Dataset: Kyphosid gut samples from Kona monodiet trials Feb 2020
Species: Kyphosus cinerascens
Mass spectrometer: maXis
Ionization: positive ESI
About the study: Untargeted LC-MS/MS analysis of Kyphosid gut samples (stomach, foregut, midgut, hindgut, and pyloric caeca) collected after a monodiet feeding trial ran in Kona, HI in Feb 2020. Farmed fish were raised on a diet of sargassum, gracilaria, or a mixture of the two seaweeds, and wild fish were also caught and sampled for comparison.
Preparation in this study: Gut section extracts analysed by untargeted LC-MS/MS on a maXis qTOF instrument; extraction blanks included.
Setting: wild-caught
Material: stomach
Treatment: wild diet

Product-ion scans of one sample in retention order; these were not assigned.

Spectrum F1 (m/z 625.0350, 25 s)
622.0289 / 100; 623.0317 / 19; 540.0059 / 12; 477.9896 / 5; 558.0178 / 4; 475.9936 / 3; 393.9709 / 3; 455.9884 / 2

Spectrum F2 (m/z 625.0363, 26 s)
622.0291 / 100; 623.0324 / 18; 540.0060 / 11; 477.9890 / 5; 558.0161 / 4; 393.9712 / 2; 475.9936 / 2; 455.9861 / 2

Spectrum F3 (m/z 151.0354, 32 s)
86.9939 / 100; 105.0039 / 73; 128.0191 / 69; 110.0093 / 44; 100.0246 / 33; 123.0139 / 30; 82.0147 / 23; 146.0299 / 23; 87.9948 / 23; 96.9888 / 20

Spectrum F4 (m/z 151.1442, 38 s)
76.0771 / 100; 135.0307 / 16; 105.0047 / 12; 86.9938 / 11; 110.0358 / 9; 107.0733 / 7; 128.0208 / 5; 110.0102 / 5; 146.0289 / 4; 77.0818 / 4

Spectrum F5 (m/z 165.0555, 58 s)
84.9610 / 100; 108.0425 / 12; 102.9728 / 10; 95.0485 / 6; 149.0453 / 6; 123.0655 / 5

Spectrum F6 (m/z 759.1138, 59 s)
622.0284 / 100; 121.0652 / 42; 138.0916 / 17; 623.0337 / 15; 122.0680 / 3; 540.0053 / 3

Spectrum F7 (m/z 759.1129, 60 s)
622.0292 / 100; 121.0651 / 38; 138.0916 / 17; 623.0313 / 15; 122.0689 / 4; 540.0078 / 3; 624.0296 / 2

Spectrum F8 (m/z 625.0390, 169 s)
622.0287 / 100; 623.0312 / 17; 540.0061 / 12; 477.9891 / 5; 558.0173 / 4; 393.9705 / 3; 475.9926 / 3; 455.9875 / 2; 415.9746 / 2; 541.0086 / 2

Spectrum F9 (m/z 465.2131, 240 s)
146.0601 / 100; 261.0864 / 71; 231.0761 / 59; 160.0758 / 38; 186.0552 / 37; 233.0917 / 18; 262.0894 / 13; 147.0629 / 11; 406.1397 / 11; 232.0802 / 10

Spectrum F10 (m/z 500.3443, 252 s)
185.1283 / 100; 157.1338 / 46; 284.1954 / 39; 171.1507 / 34; 136.0757 / 32; 235.1069 / 30; 207.1114 / 25; 217.1546 / 19; 199.1433 / 18; 86.0976 / 17

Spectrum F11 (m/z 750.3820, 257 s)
465.2347 / 100; 266.1501 / 38; 284.1597 / 34; 185.0917 / 31; 466.2389 / 26; 281.1502 / 23; 258.1601 / 21; 167.0816 / 19; 286.1577 / 12; 187.1080 / 12

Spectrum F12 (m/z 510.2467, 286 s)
277.1797 / 100; 137.0597 / 54; 351.2163 / 22; 249.1832 / 20; 278.1852 / 16; 231.1746 / 13; 369.2268 / 12; 352.2159 / 8; 320.2212 / 7; 163.1112 / 6

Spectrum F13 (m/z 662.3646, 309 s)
232.0966 / 100; 662.3642 / 27; 114.1282 / 21; 233.1006 / 11; 332.2059 / 5; 225.1232 / 4; 188.1074 / 3; 115.1327 / 3; 535.3026 / 2

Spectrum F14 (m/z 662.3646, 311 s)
232.0971 / 100; 114.1278 / 29; 662.3646 / 27; 233.0989 / 15; 332.2075 / 4; 225.1242 / 4; 188.1070 / 3; 115.1318 / 2; 260.1833 / 2

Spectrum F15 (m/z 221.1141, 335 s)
209.0113 / 100; 191.0006 / 51; 207.0322 / 35; 169.0349 / 12; 151.0245 / 10; 208.0340 / 9; 210.0143 / 6; 192.0013 / 6; 196.9794 / 4

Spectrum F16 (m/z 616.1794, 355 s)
616.1766 / 100; 557.1642 / 39; 540.0046 / 19; 477.9903 / 14; 558.1675 / 14; 455.9887 / 10; 558.0192 / 8; 413.9833 / 8; 614.1779 / 7; 289.9444 / 7

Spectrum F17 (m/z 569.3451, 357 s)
224.1279 / 100; 86.0980 / 27; 569.3433 / 23; 509.2729 / 21; 225.1298 / 13; 114.1280 / 12; 214.1434 / 10; 170.1172 / 8; 101.0600 / 7; 510.2726 / 7

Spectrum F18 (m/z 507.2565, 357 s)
507.2572 / 100; 148.0057 / 17

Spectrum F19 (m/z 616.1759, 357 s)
616.1792 / 100; 557.1635 / 53; 558.1670 / 24; 540.0057 / 19; 555.1653 / 9; 477.9875 / 9; 393.9760 / 7; 476.0003 / 7; 559.1660 / 5; 558.0197 / 5

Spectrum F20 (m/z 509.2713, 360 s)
509.2715 / 100; 507.2564 / 27

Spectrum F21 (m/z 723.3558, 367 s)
723.3572 / 100; 398.2398 / 28; 184.0736 / 14; 561.3042 / 8; 399.2472 / 7; 437.1934 / 6; 544.2423 / 4; 438.1964 / 4

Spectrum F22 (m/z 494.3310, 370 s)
184.0729 / 100; 236.1501 / 30; 437.1945 / 9; 185.0776 / 9; 237.1541 / 8; 118.0493 / 6; 476.3363 / 5; 86.0963 / 4; 147.1164 / 4; 171.1174 / 4

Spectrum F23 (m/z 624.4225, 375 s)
622.0288 / 100; 540.0058 / 11; 558.0161 / 4; 477.9886 / 4; 455.9866 / 2; 393.9710 / 2; 210.1490 / 2; 475.9929 / 2

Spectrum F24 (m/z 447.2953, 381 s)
236.1496 / 100; 428.3340 / 11; 144.1020 / 8; 237.1510 / 7; 285.2412 / 6; 211.2038 / 5

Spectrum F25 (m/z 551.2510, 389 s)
325.2342 / 100; 326.2382 / 19; 548.3973 / 12; 453.2849 / 7; 341.0472 / 6; 549.4038 / 6; 506.2403 / 6; 417.2599 / 6; 164.0109 / 5; 387.2848 / 4

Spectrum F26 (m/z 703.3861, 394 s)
703.3890 / 100; 644.0193 / 12; 184.0709 / 8; 541.3345 / 7; 540.3029 / 7; 513.3069 / 6; 226.9557 / 5; 507.2437 / 5

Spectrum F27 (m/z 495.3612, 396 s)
184.0730 / 100; 281.2582 / 55; 463.3335 / 25; 379.2772 / 25; 111.0268 / 23; 197.2011 / 17; 104.1076 / 15; 282.2628 / 13; 149.0958 / 10; 495.3607 / 9

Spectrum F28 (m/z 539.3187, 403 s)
539.3191 / 100; 536.3547 / 14; 537.3495 / 8; 537.2869 / 7; 200.9516 / 6; 184.0703 / 5; 287.2342 / 3; 203.1775 / 3; 133.1031 / 2

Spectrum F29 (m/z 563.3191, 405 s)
563.3192 / 100; 561.3049 / 14; 226.9509 / 6; 375.2867 / 4; 184.0733 / 4

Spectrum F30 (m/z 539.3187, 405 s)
539.3201 / 100; 200.9511 / 16; 536.3626 / 14; 184.0738 / 11; 537.2904 / 10; 104.1080 / 8; 537.3572 / 8; 485.2603 / 8; 269.2260 / 7; 287.2369 / 7

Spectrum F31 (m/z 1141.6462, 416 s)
1141.6462 / 100; 515.3181 / 1

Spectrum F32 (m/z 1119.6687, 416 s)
1119.6609 / 100; 504.3174 / 34; 156.1036 / 22; 225.1597 / 14; 517.2841 / 14; 505.3235 / 12; 435.2964 / 11; 616.3535 / 11; 859.5160 / 11; 476.3228 / 10

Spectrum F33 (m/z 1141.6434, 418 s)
1141.6473 / 100

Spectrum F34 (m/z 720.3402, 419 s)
720.3391 / 100; 608.2477 / 14; 515.3185 / 8; 702.3259 / 7; 573.2690 / 7; 184.0723 / 6; 684.3252 / 5; 703.3382 / 5; 299.0727 / 5; 636.2415 / 4

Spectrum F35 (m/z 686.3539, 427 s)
686.3547 / 100; 574.3250 / 13; 602.2588 / 11; 574.2674 / 9; 668.3483 / 8; 650.3322 / 6; 556.2512 / 6; 573.2698 / 5; 575.2678 / 4; 461.1794 / 4

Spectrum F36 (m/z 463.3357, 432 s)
281.2588 / 100; 197.2002 / 64; 282.2611 / 28; 149.0953 / 16; 463.3315 / 12; 198.2047 / 11; 379.2806 / 7; 99.0819 / 5; 93.0720 / 4

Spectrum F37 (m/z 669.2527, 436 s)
601.2629 / 100; 602.2658 / 33; 603.2659 / 12; 270.9812 / 3; 200.9543 / 3; 622.0222 / 3

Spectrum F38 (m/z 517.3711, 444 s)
517.3727 / 100; 515.3197 / 10; 236.1501 / 4

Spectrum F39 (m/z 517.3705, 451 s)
517.3711 / 100; 485.2427 / 5; 515.3218 / 3; 455.2329 / 3

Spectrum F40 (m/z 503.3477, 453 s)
503.3475 / 100; 442.3292 / 17; 473.3353 / 14; 460.3369 / 10; 443.3340 / 6; 461.3411 / 5; 265.1150 / 5; 474.3396 / 4; 471.3196 / 4; 238.0919 / 2

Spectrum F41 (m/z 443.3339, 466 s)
443.3329 / 100; 264.2678 / 5; 282.2808 / 3; 265.2714 / 3

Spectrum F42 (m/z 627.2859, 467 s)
627.2863 / 100; 547.3607 / 80; 548.3671 / 25; 624.0310 / 23; 625.0401 / 5; 625.3063 / 4; 549.3625 / 3; 165.1268 / 3; 479.9976 / 3; 542.0099 / 3

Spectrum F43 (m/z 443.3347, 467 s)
443.3329 / 100; 264.2662 / 6

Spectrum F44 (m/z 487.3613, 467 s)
487.3614 / 100; 485.2459 / 13; 303.0746 / 7; 205.1988 / 5; 304.0793 / 5; 90.9781 / 4; 313.2792 / 4; 362.2606 / 3

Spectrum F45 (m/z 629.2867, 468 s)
627.2885 / 100; 629.2832 / 73; 547.3591 / 61; 548.3652 / 18

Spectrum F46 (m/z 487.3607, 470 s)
487.3609 / 100; 485.2449 / 25; 453.2182 / 7; 303.0782 / 6; 371.1556 / 3; 192.0085 / 3; 179.0019 / 3; 128.9535 / 2

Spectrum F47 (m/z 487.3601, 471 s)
487.3599 / 100; 485.2418 / 13; 453.2211 / 5; 485.1157 / 5; 454.2203 / 3; 158.9650 / 2; 371.1589 / 2; 303.0801 / 2

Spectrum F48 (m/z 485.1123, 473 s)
485.1124 / 100; 453.2189 / 44; 347.0927 / 11; 454.2293 / 11

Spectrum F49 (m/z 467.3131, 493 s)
261.1457 / 100; 467.3136 / 15; 262.1505 / 13

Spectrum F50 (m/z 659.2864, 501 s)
659.2857 / 100; 453.2497 / 11; 184.8884 / 8; 477.2101 / 7; 657.3675 / 6; 252.8792 / 5

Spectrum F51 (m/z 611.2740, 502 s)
529.3498 / 100; 609.2768 / 47; 611.2720 / 30; 530.3542 / 25; 609.3383 / 16; 200.9504 / 12; 531.3549 / 9; 221.1596 / 4; 143.1070 / 2; 532.3631 / 2

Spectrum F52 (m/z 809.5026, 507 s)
809.5032 / 100; 184.0740 / 63; 807.5824 / 9; 553.2623 / 6; 497.3047 / 6; 335.1818 / 4; 185.0782 / 3; 226.9553 / 2

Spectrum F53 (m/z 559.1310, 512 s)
559.1318 / 100; 184.8878 / 5; 90.9774 / 4

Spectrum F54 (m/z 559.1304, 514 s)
559.1304 / 100; 184.8904 / 11; 377.2069 / 10; 226.9466 / 5

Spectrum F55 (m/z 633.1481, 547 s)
633.1502 / 100; 226.8773 / 6; 200.9482 / 5; 184.8900 / 4

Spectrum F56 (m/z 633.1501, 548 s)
633.1486 / 100; 184.8887 / 7; 145.0477 / 6; 226.9494 / 4; 284.8154 / 4; 522.1613 / 3

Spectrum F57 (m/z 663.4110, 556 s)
663.4079 / 100; 284.8111 / 7; 607.3381 / 5; 136.0610 / 5; 184.8892 / 5; 563.2897 / 4

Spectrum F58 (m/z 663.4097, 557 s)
663.4067 / 100; 607.3477 / 7; 608.3523 / 6; 184.8895 / 4; 320.8646 / 4; 185.8896 / 3; 279.1534 / 3; 284.8156 / 3

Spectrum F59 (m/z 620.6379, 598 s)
540.0054 / 100; 477.9892 / 39; 558.0158 / 33; 475.9937 / 25; 455.9877 / 16; 393.9708 / 16; 413.9799 / 13; 415.9705 / 11; 541.0104 / 10; 331.9528 / 10

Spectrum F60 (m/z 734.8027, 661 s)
226.9515 / 100; 158.9641 / 35; 90.9778 / 13; 362.9252 / 10; 200.9507 / 6; 324.8974 / 4; 294.9317 / 3; 673.4878 / 3; 691.5114 / 3; 227.9533 / 3
